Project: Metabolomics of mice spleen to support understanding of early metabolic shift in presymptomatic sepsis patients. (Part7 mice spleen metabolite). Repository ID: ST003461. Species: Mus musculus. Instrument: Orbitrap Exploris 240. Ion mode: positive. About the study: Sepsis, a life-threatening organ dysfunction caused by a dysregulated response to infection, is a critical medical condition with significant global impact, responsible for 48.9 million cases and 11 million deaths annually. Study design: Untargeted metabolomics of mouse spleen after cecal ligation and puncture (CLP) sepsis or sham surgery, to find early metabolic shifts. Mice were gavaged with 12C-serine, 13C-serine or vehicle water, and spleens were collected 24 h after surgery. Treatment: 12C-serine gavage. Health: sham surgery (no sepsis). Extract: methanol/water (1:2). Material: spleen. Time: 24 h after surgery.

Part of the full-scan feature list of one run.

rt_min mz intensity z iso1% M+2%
1.33 260.053 4.5e5 - - -
1.33 168.066 3.1e5 - - -
1.33 240.095 3.0e5 - - -
1.33 234.108 2.7e5 - - -
1.33 126.055 2.2e5 - - -
1.33 256.069 2.0e5 - - -
1.33 199.069 1.8e5 - - -
1.33 133.050 1.7e5 - - -
1.34 201.087 6.5e5 1 7 -
1.34 138.055 3.4e5 - - -
1.35 370.074 3.3e5 - - -
1.37 86.060 6.4e5 - - -
1.37 110.071 6.3e5 - - -
1.37 105.110 3.0e5 - - -
1.38 290.146 6.3e5 - - -
1.39 191.102 7.1e5 - - -
1.39 172.166 6.0e5 - - -
1.39 69.137 5.9e5 - - -
1.39 111.148 4.2e5 - - -
1.39 173.092 2.9e5 - - -
1.39 119.959 1.7e5 - - -
1.40 102.091 1.2e6 1 10 -
1.40 69.045 7.5e5 - - -
1.40 85.028 6.6e5 - - -
1.40 163.110 6.3e5 - - -
1.40 257.124 3.8e5 - - -
1.41 188.176 1.3e6 - - -
1.41 263.087 5.9e5 - - -
1.41 245.077 5.5e5 - - -
1.41 88.076 2.9e5 - - -
1.42 177.087 6.5e5 - - -
1.42 247.042 4.5e5 - - -
1.42 147.076 2.7e5 - - -
1.42 224.076 2.6e5 - - -
1.42 189.039 1.7e5 - - -
1.42 263.016 1.6e5 - - -
1.43 235.092 1.5e6 1 10 -
1.43 289.187 6.2e5 - - -
1.45 391.182 4.9e5 - - -
1.45 230.113 2.5e5 - - -
1.46 205.082 8.7e5 1 8 -
1.46 278.128 7.9e5 - - -
1.46 221.113 6.0e5 - - -
1.46 382.182 3.1e5 - - -
1.46 183.074 2.0e5 - - -
1.46 118.943 1.8e5 - - -
1.47 337.161 1.0e6 1 14 -
1.47 222.097 5.5e5 1 10 -
1.47 215.995 4.5e5 - - -
1.47 244.079 4.4e5 1 8 -
1.47 73.969 3.5e5 - - -
1.47 262.103 2.0e5 - - -
1.47 276.119 1.9e5 - - -
1.47 138.052 1.7e5 - - -
1.48 204.087 8.6e5 1 7 -
1.48 137.071 5.8e5 - - -
1.49 102.055 5.8e5 - - -
1.49 186.076 4.5e5 - - -
1.49 187.071 2.2e5 - - -
1.50 69.045 5.1e5 1 4 -
1.50 173.042 2.7e5 - - -
1.52 138.055 4.2e5 1 8 -
1.52 247.042 2.6e5 - - -
1.52 189.039 1.8e5 - - -
1.52 224.077 1.7e5 - - -
1.53 224.113 5.6e5 - - -
1.53 447.068 2.7e5 - - -
1.54 117.959 1.6e6 - - -
1.54 162.956 5.6e5 - - -
1.54 133.074 5.4e5 - - -
1.54 87.055 4.4e5 - - -
1.54 130.050 4.2e5 - - -
1.54 194.048 3.6e5 - - -
1.54 163.940 2.5e5 - - -
1.54 172.108 2.2e5 - - -
1.54 190.132 2.1e5 - - -
1.54 177.956 1.9e5 - - -
1.54 134.961 1.8e5 - - -
1.54 305.165 1.8e5 - - -
1.54 112.051 1.6e5 - - -
1.55 200.103 1.4e6 1 10 -
1.55 227.114 1.1e6 1 9 -
1.55 144.102 8.2e5 - - -
1.55 276.192 7.6e5 - - -
1.55 187.071 7.1e5 - - -
1.55 258.109 5.7e5 1 7 -
1.55 205.082 5.3e5 - - -
1.55 250.086 4.1e5 - - -
1.55 278.128 4.1e5 - - -
1.55 173.092 3.5e5 - - -
1.55 130.086 3.3e5 - - -
1.55 201.632 3.2e5 - - -
1.55 262.103 3.2e5 - - -
1.55 235.092 2.9e5 - - -
1.55 129.102 2.8e5 - - -
1.55 248.124 2.7e5 - - -
1.55 259.092 2.6e5 - - -
1.55 221.113 2.3e5 - - -
1.55 143.081 1.8e5 - - -
1.55 172.992 1.8e5 - - -
1.55 245.077 1.8e5 - - -
1.55 88.039 1.6e5 - - -
1.55 228.171 1.6e5 - - -
1.55 119.959 1.6e5 - - -
1.56 244.129 7.6e5 - - -
1.56 237.135 4.0e5 - - -
1.56 156.077 4.0e5 - - -
1.56 193.064 2.9e5 - - -
1.56 260.197 2.3e5 - - -
1.57 215.016 5.1e5 - - -
1.57 114.091 2.4e5 1 12 -
1.58 74.096 2.7e5 - - -
1.58 126.022 1.7e5 - - -
1.60 118.086 1.1e6 - - -
1.60 283.169 3.0e5 2 30 -
1.60 88.076 2.4e5 1 6 -
1.61 186.106 7.1e5 1 9 -
1.61 232.092 3.1e5 - - -
1.61 292.018 1.7e5 - - -
1.62 277.103 1.1e6 1 12 -
1.62 259.092 8.1e5 1 12 -
1.62 84.044 6.5e5 1 5 -
1.64 118.086 1.0e6 - - -
1.66 217.118 8.4e5 1 9 -
1.66 535.236 2.0e5 1 20 -
1.67 288.228 6.3e5 1 12 -
1.67 217.068 1.9e5 - - -
1.69 74.096 7.0e5 - - -
1.69 89.964 6.2e5 - - -
1.69 260.172 6.1e5 1 10 -
1.69 69.045 3.9e5 - - -
1.69 275.171 3.0e5 1 10 -
1.74 117.959 1.5e6 1 1 -
1.74 88.076 2.5e5 - - -
1.74 127.073 1.6e5 - - -
1.75 302.067 4.0e5 - - -
1.75 204.147 3.6e5 - - -
1.75 201.645 1.7e5 - - -
1.78 147.076 1.2e6 1 6 -
1.78 90.055 7.7e5 - - -
1.78 169.058 2.7e5 - - -
1.78 133.061 2.5e5 - - -
1.78 215.103 1.8e5 - - -
1.79 173.092 3.7e5 - - -
1.79 114.091 2.4e5 - - -
1.80 72.081 1.2e6 - - -
1.80 402.669 4.5e5 2 36 -
1.80 250.809 4.3e5 3 36 -
1.81 399.144 4.7e5 1 17 -
1.82 218.011 6.1e5 - - -
1.82 235.119 3.6e5 1 13 -
1.82 353.054 2.3e5 - - -
1.82 123.055 1.9e5 - - -
1.82 255.098 1.9e5 - - -
1.83 347.199 9.6e5 2 34 -
1.83 290.182 8.8e5 - - -
1.83 310.154 1.9e5 - - -
1.84 278.153 1.8e6 1 13 -
1.84 317.193 8.5e5 1 13 -
1.84 204.098 8.2e5 1 8 -
1.84 187.071 5.4e5 - - -
1.84 159.076 5.2e5 1 5 -
1.84 199.069 5.0e5 - - -
1.84 431.236 4.3e5 - - -
1.84 540.835 4.1e5 2 56 -
1.84 226.080 2.5e5 - - -
1.84 145.061 2.1e5 - - -
1.84 170.045 2.1e5 - - -
1.86 231.145 6.0e5 2 18 -
1.86 360.893 2.7e5 - - -
1.87 80.049 1.6e6 1 6 -
1.87 222.112 1.2e6 1 13 -
1.87 122.071 3.4e5 - - -
1.87 287.117 3.2e5 - - -
1.88 289.187 4.8e5 - - -
1.88 256.275 1.8e5 - - -
1.89 207.098 1.4e6 - - -
1.89 245.113 6.0e5 1 11 -
1.89 417.198 4.8e5 1 21 -
1.89 255.145 4.4e5 - - -
1.89 189.087 4.2e5 - - -
1.89 180.069 3.1e5 1 8 -
1.89 120.065 1.6e5 - - -
1.90 214.640 9.0e5 2 16 -
1.90 74.060 6.1e5 - - -
1.90 187.108 2.8e5 - - -
1.90 305.043 2.0e5 - - -
1.90 369.710 1.6e5 - - -
1.91 284.135 5.3e5 - - -
1.91 132.958 3.0e5 - - -
1.91 185.128 2.5e5 2 21 -
1.91 369.250 2.0e5 1 18 -
1.92 145.050 4.6e5 1 7 -
1.92 88.076 2.4e5 - - -
1.92 114.091 2.4e5 - - -
1.94 289.187 2.0e5 - - -
1.95 246.181 1.6e6 1 12 -
1.95 173.092 6.7e5 1 9 3
1.95 167.091 2.9e5 1 7 -
1.95 251.671 1.8e5 - - -
